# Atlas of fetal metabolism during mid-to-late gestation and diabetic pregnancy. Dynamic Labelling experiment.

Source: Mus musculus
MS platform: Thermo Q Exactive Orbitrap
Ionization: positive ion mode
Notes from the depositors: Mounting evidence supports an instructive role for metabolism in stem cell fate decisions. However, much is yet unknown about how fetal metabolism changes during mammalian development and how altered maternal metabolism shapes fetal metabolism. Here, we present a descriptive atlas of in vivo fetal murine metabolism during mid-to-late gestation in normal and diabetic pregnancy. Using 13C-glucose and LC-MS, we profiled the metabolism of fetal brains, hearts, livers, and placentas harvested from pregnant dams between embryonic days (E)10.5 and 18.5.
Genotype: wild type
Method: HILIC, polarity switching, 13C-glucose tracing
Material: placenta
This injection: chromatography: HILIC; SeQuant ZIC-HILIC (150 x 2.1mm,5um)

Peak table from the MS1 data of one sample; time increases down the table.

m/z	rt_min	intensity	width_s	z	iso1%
276.134	3.22	6.6e3	39	-	-
235.169	3.22	5.5e3	39	-	-
141.066	3.27	9.0e4	13	-	-
243.103	3.27	2.5e4	55	-	-
160.042	3.27	2.0e4	46	-	-
124.039	3.27	1.8e4	80	-	-
288.180	3.27	1.3e4	65	-	-
156.998	3.27	1.0e4	16	-	-
152.065	3.27	8.5e3	26	-	-
235.074	3.27	8.4e3	64	-	-
235.012	3.27	7.0e3	35	-	-
114.037	3.27	6.9e3	23	-	-
182.084	3.27	6.4e3	39	-	-
264.126	3.27	6.4e3	16	-	-
294.206	3.27	4.8e3	26	-	-
260.160	3.33	6.2e4	39	1	12
160.133	3.33	4.9e4	45	-	-
178.053	3.33	2.7e4	48	-	-
224.073	3.33	1.7e4	32	-	-
257.121	3.33	9.9e3	48	-	-
144.993	3.33	8.9e3	49	-	-
216.123	3.33	6.2e3	36	-	-
211.144	3.33	5.1e3	16	-	-
294.144	3.38	2.3e4	42	-	-
213.030	3.38	1.8e4	39	-	-
154.122	3.38	1.5e4	19	-	-
391.960	3.38	1.1e4	106	-	-
318.938	3.38	1.1e4	110	-	-
479.191	3.38	1.1e4	29	-	-
371.023	3.38	9.0e3	109	-	-
269.100	3.38	9.0e3	26	-	-
316.068	3.38	6.4e3	58	-	-
277.118	3.38	5.9e3	19	-	-
313.983	3.38	5.6e3	45	-	-
136.112	3.38	5.4e3	29	-	-
286.273	3.38	5.2e3	39	-	-
536.164	3.38	3.9e3	16	-	-
95.086	3.44	1.0e5	19	-	-
112.051	3.44	8.7e4	26	-	-
113.109	3.44	2.3e4	48	-	-
